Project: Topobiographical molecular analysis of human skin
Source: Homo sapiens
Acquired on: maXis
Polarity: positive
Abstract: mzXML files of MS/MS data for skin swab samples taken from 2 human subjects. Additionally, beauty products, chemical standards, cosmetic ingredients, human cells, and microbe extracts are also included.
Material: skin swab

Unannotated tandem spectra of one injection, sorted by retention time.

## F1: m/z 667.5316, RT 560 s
strong (>30%): 664.509 665.010 665.512
medium (5-30%): 173.154 231.203 272.194 365.140 655.997 656.491 666.023

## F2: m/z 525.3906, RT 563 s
strong (>30%): 271.261 479.388 509.399 522.564 523.271 523.565
medium (5-30%): 251.208 270.275 324.293 444.332

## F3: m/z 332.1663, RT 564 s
strong (>30%): 149.060
medium (5-30%): 105.033 150.063 151.069
weak (<5%): 106.038 139.070 181.944 184.877 269.163 295.185

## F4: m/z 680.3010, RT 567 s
strong (>30%): 337.105 365.137
medium (5-30%): 338.111 366.139
weak (<5%): 174.155 322.904 339.110 439.200 663.442 678.482

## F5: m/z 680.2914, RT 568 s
strong (>30%): 337.104 365.135
medium (5-30%): 338.109 366.138 367.143
weak (<5%): 251.041 316.253 339.114 368.144 383.140

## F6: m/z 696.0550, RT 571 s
strong (>30%): 693.530 694.031 694.534
medium (5-30%): 115.111 117.090 173.151 337.104 365.137 381.114 527.857

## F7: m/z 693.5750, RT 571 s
strong (>30%): 117.091 144.000 255.229 349.216 360.286 379.252 381.111 685.523 690.586 691.526

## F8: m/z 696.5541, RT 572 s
strong (>30%): 693.531 694.031 694.532
medium (5-30%): 173.151 255.228 281.248 301.212 347.275 381.102 695.044

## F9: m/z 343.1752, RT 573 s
strong (>30%): 105.034 163.076
medium (5-30%): 101.103 106.036 164.076 165.085 196.936 227.135 227.159 307.189

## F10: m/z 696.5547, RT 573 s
strong (>30%): 693.526 694.031 694.532
medium (5-30%): 115.111 173.153 231.191 685.005 685.515 694.344 695.030

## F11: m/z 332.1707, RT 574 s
strong (>30%): 149.060
medium (5-30%): 105.033 106.035 150.062
weak (<5%): 125.108 133.077 153.062 247.125 295.192

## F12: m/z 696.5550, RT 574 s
strong (>30%): 693.531 694.032 694.532
medium (5-30%): 115.110 173.150 231.196 381.112 685.015 685.521 695.029

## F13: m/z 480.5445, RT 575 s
strong (>30%): 102.091 141.115 142.112 256.262 257.263 297.084 328.930 367.004 435.379 465.366

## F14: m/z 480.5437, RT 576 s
strong (>30%): 141.112 271.264
medium (5-30%): 107.967 115.089 134.084 228.232 241.163 256.259 337.101 434.915

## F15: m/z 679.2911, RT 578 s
strong (>30%): 337.104 365.136 366.140
medium (5-30%): 338.104
weak (<5%): 107.963 226.946 339.113 676.612 677.463 677.622

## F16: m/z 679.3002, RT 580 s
strong (>30%): 337.103 365.135
medium (5-30%): 338.109 366.138
weak (<5%): 214.028 261.210 339.108 364.771 367.146 677.445

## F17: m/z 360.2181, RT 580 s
strong (>30%): 105.033 163.076
medium (5-30%): 106.037 164.077
weak (<5%): 93.049 107.966 162.980 163.006 164.044 226.952

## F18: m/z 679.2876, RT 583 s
strong (>30%): 337.104 365.136
medium (5-30%): 338.108 366.139
weak (<5%): 243.092 339.114 367.136 552.330 664.451 675.838

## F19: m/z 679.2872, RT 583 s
strong (>30%): 337.104 365.136
medium (5-30%): 338.108 366.138 367.139
weak (<5%): 112.086 119.084 277.927 365.038 596.454

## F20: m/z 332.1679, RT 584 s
strong (>30%): 105.034 149.060
medium (5-30%): 106.034 150.062
weak (<5%): 105.002 125.939 151.057 181.138 183.097 277.181

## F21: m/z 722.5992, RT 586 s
strong (>30%): 117.090 173.149 282.253 283.258 289.237 369.261 381.112 714.044 714.545 720.630

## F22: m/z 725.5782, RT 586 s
strong (>30%): 722.550 723.053 723.555
medium (5-30%): 115.111 173.156 231.199 365.134 381.103 722.310 724.053

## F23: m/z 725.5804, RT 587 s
strong (>30%): 722.550 723.053 723.554
medium (5-30%): 173.154 233.173 381.110 382.116 721.548 721.878 723.337

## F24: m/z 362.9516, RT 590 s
strong (>30%): 105.033 106.037 158.963 163.076 164.080
medium (5-30%): 165.083 221.120 226.953 243.102 354.037

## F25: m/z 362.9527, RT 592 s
strong (>30%): 105.033 106.037 163.073 164.077 243.101
medium (5-30%): 145.961 162.880 226.953 318.339 361.214

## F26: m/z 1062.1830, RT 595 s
strong (>30%): 141.114
medium (5-30%): 98.070 112.088 142.113 679.586 1005.614
weak (<5%): 110.050 876.165 939.735 1020.524

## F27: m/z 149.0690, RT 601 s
strong (>30%): 105.041 149.069
medium (5-30%): 97.969 130.975
weak (<5%): 86.931 106.043 112.964 118.973 133.024 136.977
